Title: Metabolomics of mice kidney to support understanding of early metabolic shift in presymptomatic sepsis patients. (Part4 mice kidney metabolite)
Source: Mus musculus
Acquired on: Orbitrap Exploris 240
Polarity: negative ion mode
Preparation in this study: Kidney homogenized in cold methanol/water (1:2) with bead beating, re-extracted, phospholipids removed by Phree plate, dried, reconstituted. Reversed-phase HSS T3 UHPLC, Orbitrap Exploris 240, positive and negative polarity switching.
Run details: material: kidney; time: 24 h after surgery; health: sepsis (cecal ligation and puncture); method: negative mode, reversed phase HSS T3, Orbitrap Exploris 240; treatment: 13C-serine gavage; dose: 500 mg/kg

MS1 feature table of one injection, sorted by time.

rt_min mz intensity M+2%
6.79 549.218 4.7e5 -
6.79 713.388 3.9e5 -
6.79 471.202 3.5e5 -
6.79 560.258 3.4e5 -
6.79 675.364 3.3e5 -
6.79 577.248 3.1e5 -
6.79 371.193 2.8e5 -
6.79 533.223 2.6e5 -
6.79 498.221 2.3e5 -
6.79 846.880 1.9e5 -
6.79 573.235 1.9e5 -
6.79 481.230 1.6e5 -
6.79 500.237 1.6e5 -
6.79 618.797 1.5e5 -
6.79 159.066 1.5e5 -
6.79 697.393 1.5e5 -
6.79 455.207 1.4e5 -
6.79 465.235 1.2e5 -
6.79 449.205 1.2e5 -
6.79 692.374 1.0e5 -
6.79 494.207 9.8e4 -
6.80 762.396 4.6e5 -
6.80 485.187 4.2e5 -
6.80 344.219 4.2e5 -
6.80 407.170 3.3e5 -
6.80 528.316 2.9e5 -
6.80 417.199 2.6e5 -
6.80 457.267 2.5e5 -
6.80 434.189 2.0e5 -
6.80 659.373 1.9e5 -
6.80 590.332 1.7e5 -
6.80 735.372 1.4e5 -
6.80 666.323 1.2e5 -
6.80 473.199 1.2e5 -
6.80 472.228 1.1e5 -
6.81 314.172 5.6e5 -
6.81 458.244 4.6e5 -
6.81 483.240 3.5e5 -
6.81 428.165 1.8e5 -
6.81 540.771 1.4e5 -
6.81 492.246 1.1e5 -
6.81 519.207 1.1e5 -
6.81 764.457 1.0e5 -
6.81 506.211 9.4e4 -
6.82 391.220 5.4e5 -
6.82 716.435 4.8e5 -
6.82 499.289 4.2e5 -
6.82 748.861 4.2e5 -
6.82 392.219 3.8e5 16
6.82 465.185 3.5e5 -
6.82 461.089 3.2e5 -
6.82 366.197 3.0e5 -
6.82 378.167 2.7e5 -
6.82 430.160 2.0e5 -
6.82 942.509 2.0e5 -
6.82 896.558 2.0e5 -
6.82 598.307 1.9e5 -
6.82 384.154 1.7e5 -
6.82 605.305 1.7e5 -
6.82 623.269 1.6e5 -
6.82 396.211 1.5e5 -
6.82 387.207 1.3e5 -
6.82 683.324 1.0e5 -
6.82 428.149 9.8e4 -
6.82 615.336 9.7e4 -
6.83 516.268 4.6e5 -
6.83 557.294 3.4e5 -
6.83 643.440 3.0e5 -
6.83 544.263 2.2e5 -
6.83 503.252 2.1e5 -
6.83 416.092 1.4e5 -
6.83 484.314 1.2e5 -
6.83 670.343 1.2e5 -
6.83 730.470 9.7e4 -
6.83 493.231 9.3e4 -
6.84 592.372 6.6e5 -
6.84 330.204 5.3e5 -
6.84 594.330 3.8e5 -
6.84 428.201 3.1e5 -
6.84 545.225 2.3e5 -
6.84 463.200 2.0e5 -
6.84 467.210 1.8e5 -
6.84 790.411 1.6e5 -
6.84 439.235 1.5e5 -
6.84 406.084 1.5e5 -
6.84 431.233 1.4e5 -
6.84 444.196 1.3e5 -
6.84 477.238 1.2e5 -
6.84 720.852 1.0e5 -
6.84 735.417 9.6e4 -
6.85 421.223 7.1e5 30
6.85 693.420 6.3e5 -
6.85 606.303 6.1e5 37
6.85 529.249 5.8e5 -
6.85 385.246 5.4e5 -
6.85 684.320 5.2e5 -
6.85 578.356 4.3e5 -
6.85 848.489 4.3e5 -
6.85 391.149 4.1e5 -
6.85 412.050 3.9e5 -
6.85 633.322 3.7e5 -
6.85 448.241 3.6e5 -
6.85 345.143 3.4e5 -
6.85 451.233 3.0e5 33
6.85 709.396 2.9e5 -
6.85 616.332 2.8e5 -
6.85 964.512 2.8e5 -
6.85 513.305 2.2e5 -
6.85 629.310 2.1e5 -
6.85 478.253 1.8e5 -
6.85 230.140 1.8e5 -
6.85 385.210 1.8e5 -
6.85 387.225 1.6e5 -
6.85 646.349 1.5e5 -
6.85 543.316 1.5e5 -
6.85 636.400 1.4e5 -
6.85 579.292 1.3e5 -
6.85 461.262 1.3e5 -
6.85 313.133 1.3e5 -
6.85 208.062 1.2e5 -
6.85 413.130 1.2e5 -
6.85 608.367 1.1e5 -
6.85 379.081 1.1e5 -
6.85 770.369 1.0e5 -
6.85 418.084 9.8e4 -
6.85 367.052 9.7e4 -
6.85 657.308 9.0e4 -
6.86 474.239 6.6e5 -
6.86 415.256 5.3e5 -
6.86 431.251 5.1e5 -
6.86 542.245 4.5e5 -
6.86 706.415 4.0e5 -
6.86 428.252 3.1e5 -
6.86 491.248 2.3e5 -
6.86 437.217 2.2e5 -
6.86 624.268 2.0e5 -
6.86 474.258 1.7e5 -
6.86 414.186 1.5e5 -
6.86 466.225 1.3e5 -
6.86 487.235 1.0e5 -
6.86 614.302 9.6e4 -
6.86 447.247 9.6e4 -
6.86 311.943 9.2e4 -
6.86 692.256 8.8e4 -
6.88 626.356 6.7e5 10
6.88 533.294 6.3e5 -
6.88 394.198 4.7e5 -
6.88 348.193 4.2e5 -
6.88 679.404 4.2e5 -
6.88 515.234 3.9e5 -
6.88 529.281 3.4e5 -
6.88 384.170 3.2e5 -
6.88 462.186 2.9e5 -
6.88 377.081 2.7e5 -
6.88 709.341 2.6e5 -
6.88 340.224 2.5e5 -
6.88 591.793 2.3e5 -
6.88 585.326 1.3e5 -
6.88 500.309 1.2e5 -
6.88 570.277 1.2e5 -
6.88 614.239 1.2e5 -
6.88 357.948 9.9e4 -
6.88 411.189 9.8e4 -
6.88 445.068 9.0e4 -
6.89 172.098 6.9e5 -
6.89 217.108 5.8e5 -
6.89 429.236 5.5e5 -
6.89 755.869 2.9e5 -
6.89 557.244 1.9e5 -
6.89 575.356 1.5e5 -
6.89 130.087 1.5e5 -
6.89 525.254 9.3e4 -
6.89 689.425 9.1e4 -
6.89 635.377 9.0e4 -
6.89 514.326 8.9e4 -
6.90 357.214 5.9e5 -
6.90 371.230 5.3e5 -
6.90 673.822 3.4e5 -
6.90 649.393 2.6e5 -
6.90 350.151 2.3e5 -
6.90 521.299 2.1e5 -
6.90 407.206 2.1e5 -
6.90 417.236 1.3e5 -
6.90 434.226 1.2e5 -
6.90 486.225 1.1e5 -
6.90 588.343 8.7e4 -
6.91 330.204 6.5e5 -
6.91 289.141 3.4e5 -
6.91 362.208 2.0e5 -
6.91 243.135 1.7e5 -
6.91 387.204 1.3e5 -
6.91 357.128 1.3e5 -
6.91 501.197 1.1e5 -
6.91 411.261 1.0e5 -
6.91 198.114 9.2e4 -
6.92 454.267 6.4e5 -
6.92 516.286 3.9e5 -
6.92 564.318 3.7e5 -
6.92 642.332 3.3e5 -
6.92 528.341 3.0e5 -
6.92 428.200 1.9e5 -
6.92 591.337 1.9e5 -
6.92 444.197 1.8e5 -
6.92 562.267 1.6e5 -
6.92 574.346 1.5e5 -
6.92 464.237 1.2e5 -
6.93 600.290 6.5e5 -
6.93 206.082 5.4e5 -
6.93 648.292 4.1e5 41
6.93 658.321 3.9e5 -
6.93 675.311 3.8e5 -
6.93 726.308 3.1e5 -
6.93 372.214 2.6e5 -
6.93 405.214 2.6e5 -
6.93 617.313 2.3e5 -
6.93 650.814 2.2e5 -
6.93 628.315 2.1e5 -
6.93 456.063 2.0e5 -
6.93 671.298 1.7e5 -
6.93 612.315 1.6e5 -
6.93 414.186 1.4e5 -
6.93 740.344 1.3e5 -
6.93 174.056 1.3e5 -
6.93 474.189 1.2e5 -
6.93 445.209 1.2e5 -
6.93 733.390 1.1e5 -
6.93 459.246 9.1e4 -
6.94 358.198 6.6e5 43
6.94 529.250 5.3e5 -
6.94 547.239 4.7e5 -
6.94 344.219 4.3e5 -
6.94 430.160 3.9e5 -
6.94 451.233 3.2e5 -
6.94 415.256 2.9e5 -
6.94 469.223 2.9e5 -
6.94 543.228 2.5e5 -
6.94 475.240 2.4e5 -
6.94 461.089 2.2e5 -
6.94 479.251 2.1e5 -
6.94 465.212 2.1e5 -
6.94 496.242 2.0e5 -
6.94 478.252 2.0e5 -
6.94 762.383 1.8e5 -
6.94 416.092 1.7e5 -
6.94 492.230 1.6e5 -
6.94 744.361 1.6e5 -
6.94 384.154 1.3e5 -
6.94 430.210 1.1e5 -
6.94 961.950 9.5e4 -
6.95 406.198 1.8e5 -
6.95 274.166 1.8e5 -
6.95 747.353 1.5e5 -
6.95 393.190 9.8e4 -
6.95 519.282 9.1e4 -
6.96 506.212 1.5e5 -
6.96 332.162 1.5e5 -
6.96 730.451 1.5e5 -
6.96 475.258 1.1e5 -
6.96 832.384 1.0e5 -
6.97 563.234 5.4e5 -
6.97 616.310 4.5e5 -
6.97 391.199 4.1e5 -
6.97 485.218 3.8e5 -
6.97 378.203 3.6e5 -
6.97 362.208 3.4e5 -
6.97 637.284 2.9e5 -
6.97 495.246 2.3e5 -
6.97 433.192 2.1e5 -
6.97 776.494 2.0e5 -
6.97 512.236 1.9e5 -
6.97 389.162 1.8e5 -
6.97 660.336 1.7e5 -
6.97 438.224 1.4e5 -
6.97 691.441 1.3e5 -
6.97 565.323 1.2e5 -
6.97 487.214 1.2e5 -
6.97 525.259 1.0e5 -
6.97 545.357 9.8e4 -
6.97 492.196 9.2e4 -
6.97 819.322 9.1e4 -
6.99 364.188 5.9e5 -
6.99 650.378 5.8e5 -
6.99 236.093 5.6e5 -
6.99 435.225 5.4e5 -
6.99 549.218 4.8e5 -
6.99 471.202 3.3e5 30
6.99 659.381 2.8e5 -
6.99 498.221 2.0e5 -
6.99 481.229 2.0e5 -
6.99 245.096 1.9e5 -
6.99 577.267 1.6e5 -
6.99 778.471 1.6e5 -
6.99 272.162 1.5e5 -
6.99 503.309 1.5e5 -
6.99 561.326 1.2e5 -
6.99 545.229 1.2e5 -
6.99 494.208 1.1e5 -
6.99 762.477 1.1e5 -
6.99 657.456 1.1e5 -
6.99 544.336 1.1e5 -
7.00 498.330 5.3e5 -
7.00 586.382 2.9e5 -
7.00 352.854 1.8e5 -
7.00 612.322 1.8e5 -
7.00 534.306 1.7e5 -
7.00 406.235 1.5e5 -
7.00 680.830 1.4e5 -
7.01 684.358 6.2e5 -
7.01 378.217 6.1e5 31
7.01 172.098 5.0e5 -
7.01 334.177 4.6e5 -
7.01 405.235 3.5e5 -
7.01 872.956 3.0e5 -
7.01 676.317 2.8e5 -
7.01 401.221 1.8e5 -
7.01 127.076 1.5e5 -
7.01 318.192 1.2e5 -
7.01 587.342 1.0e5 -
7.01 536.289 1.0e5 -
7.01 536.236 9.7e4 -
7.01 442.165 9.3e4 -
7.01 869.935 9.3e4 -
7.01 598.307 8.9e4 -
7.01 199.043 8.9e4 -
7.02 350.151 5.2e5 -
7.02 732.434 2.4e5 -
7.02 244.985 2.0e5 -
7.02 448.170 1.6e5 -
7.02 419.215 1.5e5 -
7.02 429.272 1.4e5 -
7.02 399.261 1.3e5 -
7.02 457.267 1.3e5 -
7.02 409.186 1.1e5 -
7.02 583.310 1.1e5 -
7.02 799.370 1.0e5 -
7.02 180.989 9.0e4 -
7.02 500.309 8.9e4 -
7.03 452.182 6.1e5 -
7.03 435.192 3.9e5 -
7.03 143.071 2.1e5 -
7.03 373.188 1.6e5 -
7.03 443.288 1.4e5 -
7.03 529.250 1.4e5 -
7.03 595.347 1.2e5 -
7.03 380.196 1.1e5 -
7.03 688.299 1.1e5 -
7.03 431.251 9.3e4 -
7.04 408.214 2.2e5 -
7.04 476.201 1.8e5 -
7.04 398.185 1.5e5 -
7.04 458.212 1.4e5 -
7.05 374.211 5.1e5 -
7.05 488.205 2.1e5 -
7.05 439.293 2.0e5 -
7.05 559.242 1.5e5 -
7.05 225.008 1.4e5 -
7.06 822.404 3.5e5 -
7.06 812.376 2.0e5 40
7.06 890.392 1.5e5 -
7.06 273.146 1.3e5 -
7.06 839.395 1.2e5 -
7.06 563.234 1.2e5 -
7.06 624.323 1.1e5 -
7.06 157.087 1.0e5 -
7.06 391.199 1.0e5 -
7.06 701.362 9.8e4 -
7.06 751.359 9.1e4 -
7.07 352.853 5.9e5 -
7.07 101.934 4.2e5 -
7.07 115.921 3.1e5 -
7.07 376.224 2.4e5 -
7.07 116.929 2.1e5 -
7.07 98.939 2.0e5 -
7.07 392.183 1.9e5 -
7.07 217.108 1.2e5 -
7.07 99.926 1.2e5 -
7.07 364.188 1.1e5 -
7.07 525.809 1.1e5 -
7.07 102.933 1.0e5 -
7.07 119.908 9.3e4 -
7.07 147.947 9.2e4 -
7.08 901.416 4.1e5 -
7.08 463.220 2.2e5 -
7.08 405.215 1.9e5 -
7.09 441.308 4.2e5 -
7.09 483.239 2.8e5 29
7.09 596.292 1.1e5 -
7.09 555.301 1.0e5 -
7.09 518.276 9.6e4 -
7.09 406.199 9.1e4 -
7.09 348.193 8.9e4 -
7.09 230.986 8.9e4 -
7.09 415.236 8.9e4 -
7.11 825.419 6.5e5 -
7.11 356.255 4.4e5 -
7.11 144.046 4.4e5 -
7.11 561.255 4.0e5 -
7.11 493.267 2.7e5 -
7.11 447.261 2.1e5 -
7.11 510.257 2.0e5 -
